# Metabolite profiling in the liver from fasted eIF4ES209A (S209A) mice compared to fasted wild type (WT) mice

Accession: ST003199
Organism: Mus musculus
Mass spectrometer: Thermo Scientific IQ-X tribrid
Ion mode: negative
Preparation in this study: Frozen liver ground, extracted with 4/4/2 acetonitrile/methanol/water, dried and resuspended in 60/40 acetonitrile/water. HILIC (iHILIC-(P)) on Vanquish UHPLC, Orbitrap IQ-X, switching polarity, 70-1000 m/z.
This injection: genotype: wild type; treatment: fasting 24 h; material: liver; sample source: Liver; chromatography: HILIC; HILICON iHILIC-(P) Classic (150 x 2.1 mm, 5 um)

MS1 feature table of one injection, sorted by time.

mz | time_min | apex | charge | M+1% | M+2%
685.005 | 9.16 | 8.4e3 | - | - | -
212.033 | 9.18 | 7.2e4 | - | - | -
136.007 | 9.18 | 3.1e4 | - | - | -
481.050 | 9.18 | 2.6e4 | - | - | -
217.980 | 9.18 | 2.1e4 | - | - | -
85.004 | 9.18 | 1.6e4 | - | - | -
104.035 | 9.18 | 1.1e4 | - | - | -
154.018 | 9.18 | 1.1e4 | - | - | -
93.019 | 9.18 | 1.1e4 | - | - | -
351.104 | 9.21 | 4.4e4 | - | - | -
108.486 | 9.21 | 2.1e4 | - | - | -
179.020 | 9.21 | 1.9e4 | - | - | -
565.099 | 9.21 | 1.7e4 | - | - | -
282.029 | 9.21 | 1.3e4 | - | - | -
967.200 | 9.21 | 1.1e4 | - | - | -
125.900 | 9.23 | 6.6e4 | - | - | -
111.020 | 9.23 | 5.9e4 | 1 | 5 | -
771.247 | 9.23 | 5.5e4 | 1 | 30 | -
282.522 | 9.23 | 3.7e4 | 2 | 32 | -
869.223 | 9.23 | 3.2e4 | 1 | 29 | -
205.035 | 9.23 | 3.0e4 | - | - | -
223.046 | 9.23 | 2.6e4 | - | - | -
560.591 | 9.23 | 2.5e4 | 2 | 43 | -
587.029 | 9.23 | 2.2e4 | - | - | -
373.391 | 9.23 | 1.5e4 | 3 | 39 | -
97.029 | 9.23 | 1.5e4 | - | - | -
972.323 | 9.23 | 1.4e4 | 1 | 47 | -
690.129 | 9.23 | 1.4e4 | - | - | -
725.618 | 9.23 | 1.4e4 | - | - | -
243.075 | 9.23 | 1.1e4 | - | - | -
141.261 | 9.23 | 1.1e4 | - | - | -
591.044 | 9.23 | 1.0e4 | - | - | -
141.265 | 9.23 | 8.3e3 | - | - | -
123.902 | 9.26 | 1.5e5 | - | - | -
74.025 | 9.26 | 1.3e5 | - | - | -
127.897 | 9.26 | 2.1e4 | - | - | -
874.347 | 9.26 | 1.8e4 | - | - | -
214.833 | 9.26 | 1.2e4 | - | - | -
212.835 | 9.26 | 1.1e4 | - | - | -
149.046 | 9.26 | 8.7e3 | - | - | -
224.165 | 9.29 | 1.6e5 | 1 | 15 | -
88.040 | 9.29 | 1.5e5 | - | - | -
154.062 | 9.29 | 1.5e5 | 1 | 6 | -
147.030 | 9.29 | 1.2e5 | 1 | 6 | -
169.098 | 9.29 | 7.6e4 | 1 | 8 | -
145.062 | 9.29 | 5.6e4 | - | - | -
293.135 | 9.29 | 4.9e4 | 1 | 12 | -
132.030 | 9.29 | 4.0e4 | - | - | -
114.936 | 9.29 | 3.7e4 | - | - | -
239.140 | 9.29 | 3.5e4 | 1 | 18 | -
146.046 | 9.29 | 3.2e4 | - | - | -
298.046 | 9.29 | 2.0e4 | - | - | -
175.025 | 9.29 | 1.9e4 | - | - | -
116.934 | 9.29 | 1.6e4 | - | - | -
409.176 | 9.29 | 1.4e4 | - | - | -
187.061 | 9.29 | 1.2e4 | - | - | -
308.187 | 9.29 | 1.2e4 | - | - | -
193.035 | 9.29 | 1.2e4 | - | - | -
122.072 | 9.29 | 8.5e3 | - | - | -
103.999 | 9.31 | 3.4e4 | - | - | -
289.115 | 9.31 | 3.4e4 | - | - | -
269.091 | 9.31 | 1.9e4 | - | - | -
175.036 | 9.31 | 1.8e4 | - | - | -
99.009 | 9.31 | 1.7e4 | - | - | -
324.093 | 9.31 | 1.3e4 | - | - | -
78.960 | 9.31 | 1.3e4 | - | - | -
96.973 | 9.31 | 1.2e4 | - | - | -
173.093 | 9.31 | 8.7e3 | - | - | -
465.150 | 9.34 | 1.2e5 | 1 | 20 | -
234.062 | 9.34 | 2.4e4 | - | - | -
78.961 | 9.34 | 1.5e4 | - | - | -
928.105 | 9.34 | 1.3e4 | - | - | -
563.127 | 9.34 | 1.3e4 | - | - | -
207.014 | 9.36 | 1.1e5 | - | - | -
191.020 | 9.36 | 8.5e4 | 1 | 7 | -
828.208 | 9.36 | 3.7e4 | 1 | 24 | -
307.151 | 9.36 | 1.8e4 | - | - | -
926.185 | 9.36 | 1.5e4 | - | - | -
400.006 | 9.36 | 9.1e3 | - | - | -
180.522 | 9.39 | 1.3e5 | 2 | 11 | -
725.108 | 9.39 | 1.2e5 | 1 | 27 | -
350.091 | 9.39 | 9.0e4 | 1 | 15 | -
607.105 | 9.39 | 2.3e4 | - | - | -
282.084 | 9.39 | 1.4e4 | - | - | -
90.514 | 9.39 | 1.3e4 | - | - | -
90.512 | 9.39 | 1.2e4 | - | - | -
823.085 | 9.39 | 1.0e4 | - | - | -
501.131 | 9.41 | 7.7e4 | 1 | 18 | -
149.009 | 9.41 | 5.9e4 | - | - | -
118.999 | 9.41 | 5.1e4 | - | - | -
384.032 | 9.41 | 4.5e4 | - | - | -
460.027 | 9.41 | 3.9e4 | 1 | 12 | -
250.062 | 9.41 | 2.7e4 | - | - | -
215.946 | 9.41 | 2.7e4 | - | - | -
536.069 | 9.41 | 2.7e4 | 1 | 17 | -
364.082 | 9.41 | 2.1e4 | - | - | -
747.090 | 9.41 | 2.0e4 | - | - | -
388.047 | 9.41 | 1.3e4 | - | - | -
318.119 | 9.41 | 1.0e4 | - | - | -
845.066 | 9.41 | 9.6e3 | - | - | -
